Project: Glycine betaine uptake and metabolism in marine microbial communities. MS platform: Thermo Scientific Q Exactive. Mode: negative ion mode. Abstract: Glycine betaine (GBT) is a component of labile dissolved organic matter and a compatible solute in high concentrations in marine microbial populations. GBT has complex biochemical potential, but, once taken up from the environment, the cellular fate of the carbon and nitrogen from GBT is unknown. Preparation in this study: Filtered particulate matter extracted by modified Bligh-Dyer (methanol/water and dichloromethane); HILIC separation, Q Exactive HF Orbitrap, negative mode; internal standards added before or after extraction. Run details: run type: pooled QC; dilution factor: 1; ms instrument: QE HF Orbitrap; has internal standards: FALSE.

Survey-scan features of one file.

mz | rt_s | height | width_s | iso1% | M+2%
190.0730 | 1123 | 1.7e5 | 17 | - | -
100.0029 | 1123 | 1.6e5 | 44 | - | -
178.0617 | 1123 | 1.2e5 | 8 | - | -
144.0558 | 1123 | 2.3e5 | 24 | - | -
216.0888 | 1123 | 1.6e5 | 24 | - | -
249.9704 | 1123 | 1.4e5 | 5 | - | -
165.0775 | 1123 | 1.4e5 | 17 | - | -
210.0783 | 1123 | 1.2e5 | 8 | - | -
253.9025 | 1123 | 1.1e5 | 8 | - | -
190.9745 | 1124 | 2.3e5 | 106 | - | -
60.9782 | 1125 | 2.2e5 | 33 | - | -
248.9225 | 1125 | 1.4e5 | 10 | - | -
184.0623 | 1125 | 1.4e5 | 12 | - | -
174.0667 | 1125 | 1.2e5 | 10 | - | -
60.9668 | 1126 | 8.0e5 | 9 | - | -
121.0509 | 1126 | 6.9e5 | 11 | - | -
157.0512 | 1126 | 5.1e5 | 9 | - | -
150.0665 | 1126 | 4.9e5 | 21 | - | -
120.0193 | 1126 | 2.0e5 | 13 | - | -
150.0301 | 1126 | 1.9e5 | 14 | - | -
69.0082 | 1126 | 1.8e5 | 10 | - | -
146.0351 | 1126 | 1.7e5 | 17 | - | -
108.0556 | 1126 | 1.6e5 | 16 | - | -
96.0556 | 1126 | 1.3e5 | 6 | - | -
88.0392 | 1126 | 1.1e5 | 12 | - | -
112.9846 | 1127 | 1.0e5 | 9 | - | -
89.0233 | 1127 | 8.4e4 | 8 | - | -
203.9288 | 1129 | 1.1e5 | 6 | - | -
256.9467 | 1129 | 1.0e5 | 9 | - | -
91.0209 | 1131 | 1.8e5 | 46 | - | -
101.0345 | 1133 | 1.3e5 | 12 | - | -
165.0187 | 1135 | 1.2e5 | 10 | - | -
227.9695 | 1136 | 2.0e5 | 16 | - | -
173.1038 | 1136 | 1.2e5 | 16 | - | -
256.9112 | 1137 | 2.3e5 | 46 | - | -
131.0354 | 1140 | 8.4e5 | 7 | - | -
65.9973 | 1140 | 8.0e5 | 5 | - | -
99.0189 | 1140 | 7.0e5 | 8 | - | -
107.0240 | 1140 | 7.0e5 | 7 | - | -
108.0193 | 1140 | 6.5e5 | 7 | - | -
82.0399 | 1140 | 6.4e5 | 9 | - | -
60.8695 | 1140 | 6.4e5 | 4 | - | -
97.0396 | 1140 | 6.0e5 | 7 | - | -
124.0506 | 1140 | 5.9e5 | 8 | - | -
150.0664 | 1140 | 5.7e5 | 8 | - | -
123.0554 | 1140 | 5.7e5 | 9 | - | -
130.0401 | 1140 | 5.7e5 | 7 | - | -
138.0663 | 1140 | 5.7e5 | 6 | - | -
175.0620 | 1140 | 5.7e5 | 4 | - | -
149.0460 | 1140 | 5.2e5 | 6 | - | -
133.0510 | 1140 | 5.1e5 | 7 | - | -
125.0346 | 1140 | 5.1e5 | 7 | - | -
111.0553 | 1140 | 5.0e5 | 8 | - | -
110.0349 | 1140 | 4.9e5 | 7 | - | -
93.0083 | 1140 | 4.4e5 | 8 | - | -
90.0086 | 1140 | 4.4e5 | 8 | - | -
137.0347 | 1140 | 4.3e5 | 5 | - | -
152.0456 | 1140 | 4.0e5 | 8 | - | -
147.0668 | 1140 | 3.9e5 | 9 | - | -
177.0774 | 1140 | 3.9e5 | 6 | - | -
113.0346 | 1140 | 3.2e5 | 7 | - | -
96.0080 | 1140 | 3.2e5 | 8 | - | -
140.0456 | 1140 | 3.2e5 | 8 | - | -
187.0620 | 1140 | 2.8e5 | 7 | - | -
134.0715 | 1140 | 2.8e5 | 5 | - | -
202.0732 | 1140 | 2.7e5 | 19 | - | -
133.0398 | 1140 | 2.6e5 | 9 | - | -
104.0243 | 1140 | 2.5e5 | 8 | - | -
84.0192 | 1140 | 2.4e5 | 13 | - | -
166.0616 | 1140 | 2.4e5 | 9 | - | -
111.0189 | 1140 | 2.3e5 | 9 | - | -
139.0503 | 1140 | 2.3e5 | 9 | - | -
165.0776 | 1140 | 2.2e5 | 6 | - | -
127.0504 | 1140 | 2.2e5 | 7 | - | -
164.0458 | 1140 | 2.2e5 | 6 | - | -
216.0889 | 1140 | 2.0e5 | 9 | - | -
174.0668 | 1140 | 1.3e5 | 9 | - | -
114.9351 | 1140 | 1.2e5 | 29 | - | -
173.0825 | 1140 | 1.8e5 | 11 | - | -
94.0287 | 1140 | 1.7e5 | 7 | - | -
100.0029 | 1140 | 1.4e5 | 10 | - | -
257.9215 | 1140 | 1.3e5 | 9 | - | -
96.0557 | 1140 | 1.3e5 | 7 | - | -
61.0368 | 1141 | 1.7e5 | 17 | - | -
128.0344 | 1141 | 1.3e5 | 8 | - | -
60.9790 | 1142 | 2.4e5 | 22 | - | -
157.0115 | 1142 | 1.1e5 | 6 | - | -
129.0297 | 1143 | 1.1e5 | 15 | - | -
165.0187 | 1143 | 9.2e4 | 9 | - | -
61.0172 | 1144 | 7.5e5 | 16 | - | -
61.0041 | 1144 | 5.1e5 | 8 | - | -
60.9800 | 1144 | 4.7e5 | 13 | - | -
188.9539 | 1144 | 2.0e5 | 74 | - | -
222.9146 | 1144 | 1.3e5 | 15 | - | -
112.9846 | 1144 | 1.1e5 | 7 | - | -
141.0005 | 1145 | 1.1e5 | 9 | - | -
245.9139 | 1146 | 1.3e5 | 12 | - | -
98.9657 | 1146 | 1.0e5 | 8 | - | -
91.0209 | 1148 | 2.1e5 | 52 | - | -
61.9985 | 1149 | 1.9e5 | 15 | - | -
213.0737 | 1150 | 1.4e5 | 21 | - | -
105.9348 | 1150 | 9.0e4 | 13 | - | -
61.0269 | 1151 | 3.3e5 | 21 | - | -
248.9225 | 1151 | 1.9e5 | 13 | - | -
61.0061 | 1151 | 1.7e5 | 6 | - | -
80.0105 | 1151 | 1.3e5 | 28 | - | -
129.0912 | 1151 | 1.3e5 | 30 | - | -
60.9672 | 1152 | 6.2e5 | 13 | - | -
60.8695 | 1153 | 6.3e5 | 14 | - | -
110.0430 | 1153 | 1.6e5 | 8 | - | -
174.0668 | 1154 | 1.2e5 | 9 | - | -
198.9556 | 1154 | 1.1e5 | 10 | - | -
138.0188 | 1155 | 1.7e5 | 43 | - | -
60.9735 | 1155 | 1.4e5 | 5 | - | -
171.1384 | 1155 | 1.4e5 | 29 | - | -
61.0269 | 1156 | 2.6e5 | 20 | - | -
227.9678 | 1156 | 2.3e5 | 110 | - | -
112.9845 | 1156 | 1.3e5 | 7 | - | -
225.0893 | 1156 | 9.4e4 | 6 | - | -
132.9834 | 1158 | 4.9e5 | 185 | - | -
206.9522 | 1158 | 2.0e5 | 60 | - | -
123.9011 | 1158 | 1.3e5 | 13 | - | -
165.0187 | 1158 | 1.1e5 | 10 | - | -
205.1595 | 1158 | 1.9e5 | 78 | - | -
146.0545 | 1158 | 1.1e5 | 9 | - | -
214.9334 | 1158 | 1.1e5 | 11 | - | -
232.9241 | 1158 | 9.4e4 | 9 | - | -
61.0042 | 1161 | 6.9e5 | 6 | - | -
60.8696 | 1161 | 5.9e5 | 9 | - | -
93.0083 | 1161 | 4.1e5 | 18 | - | -
160.0509 | 1161 | 3.7e5 | 4 | - | -
216.0889 | 1161 | 2.1e5 | 10 | - | -
120.0193 | 1161 | 1.9e5 | 16 | - | -
150.0301 | 1161 | 1.8e5 | 7 | - | -
133.0592 | 1161 | 1.0e5 | 8 | - | -
114.9352 | 1162 | 1.6e5 | 11 | - | -
203.9285 | 1163 | 1.4e5 | 10 | - | -
80.0106 | 1164 | 1.5e5 | 41 | - | -
135.9442 | 1165 | 1.4e5 | 88 | - | -
173.0826 | 1167 | 2.3e5 | 21 | - | -
227.9660 | 1167 | 2.0e5 | 14 | - | -
165.0777 | 1167 | 1.9e5 | 5 | - | -
96.0556 | 1167 | 1.7e5 | 26 | - | -
134.9810 | 1167 | 1.5e5 | 65 | - | -
105.9349 | 1168 | 9.4e4 | 15 | - | -
134.0350 | 1169 | 6.7e5 | 20 | - | -
90.0086 | 1169 | 6.0e5 | 8 | - | -
198.0781 | 1169 | 2.4e5 | 11 | - | -
61.0368 | 1169 | 2.2e5 | 8 | - | -
139.0504 | 1169 | 2.1e5 | 18 | - | -
228.0888 | 1169 | 1.8e5 | 6 | - | -
200.0574 | 1169 | 1.4e5 | 7 | - | -
249.9703 | 1169 | 1.2e5 | 21 | - | -
95.0239 | 1171 | 8.8e5 | 6 | - | -
82.0399 | 1171 | 8.6e5 | 4 | - | -
130.0401 | 1171 | 8.2e5 | 9 | - | -
150.0664 | 1171 | 8.1e5 | 8 | - | -
107.0240 | 1171 | 7.9e5 | 12 | - | -
110.0348 | 1171 | 7.6e5 | 7 | - | -
118.0401 | 1171 | 7.6e5 | 10 | - | -
157.0513 | 1171 | 7.6e5 | 8 | - | -
175.0620 | 1171 | 7.1e5 | 13 | - | -
159.0669 | 1171 | 6.2e5 | 11 | - | -
133.0510 | 1171 | 6.1e5 | 11 | - | -
97.0396 | 1171 | 6.0e5 | 7 | - | -
111.0553 | 1171 | 5.9e5 | 11 | - | -
108.0192 | 1171 | 5.8e5 | 4 | - | -
65.9972 | 1171 | 5.6e5 | 14 | - | -
125.0347 | 1171 | 5.2e5 | 10 | - | -
149.0461 | 1171 | 5.2e5 | 17 | - | -
147.0667 | 1171 | 5.2e5 | 6 | - | -
138.0664 | 1171 | 4.9e5 | 8 | - | -
177.0776 | 1171 | 4.9e5 | 8 | - | -
186.0780 | 1171 | 4.4e5 | 27 | - | -
161.0460 | 1171 | 4.1e5 | 13 | - | -
137.0348 | 1171 | 3.9e5 | 15 | - | -
69.0082 | 1171 | 3.6e5 | 14 | - | -
166.0615 | 1171 | 3.6e5 | 8 | - | -
187.0620 | 1171 | 3.5e5 | 13 | - | -
144.0559 | 1171 | 3.4e5 | 18 | - | -
116.0244 | 1171 | 3.3e5 | 23 | - | -
151.0504 | 1171 | 3.3e5 | 6 | - | -
172.0623 | 1171 | 3.2e5 | 21 | - | -
76.9868 | 1171 | 3.2e5 | 9 | - | -
216.0888 | 1171 | 3.1e5 | 8 | - | -
111.0189 | 1171 | 3.1e5 | 18 | - | -
193.0725 | 1171 | 2.9e5 | 7 | - | -
135.0554 | 1171 | 2.9e5 | 17 | - | -
138.0300 | 1171 | 2.9e5 | 9 | - | -
152.0458 | 1171 | 2.8e5 | 15 | - | -
94.0036 | 1171 | 2.8e5 | 10 | - | -
84.0192 | 1171 | 2.7e5 | 17 | - | -
190.0730 | 1171 | 2.4e5 | 15 | - | -
113.0346 | 1171 | 2.4e5 | 19 | - | -
201.0778 | 1171 | 2.2e5 | 21 | - | -
127.0503 | 1171 | 2.2e5 | 15 | - | -
160.0622 | 1171 | 2.1e5 | 8 | - | -
185.0827 | 1171 | 2.1e5 | 12 | - | -
210.0784 | 1171 | 2.0e5 | 15 | - | -
89.0133 | 1171 | 1.9e5 | 6 | - | -
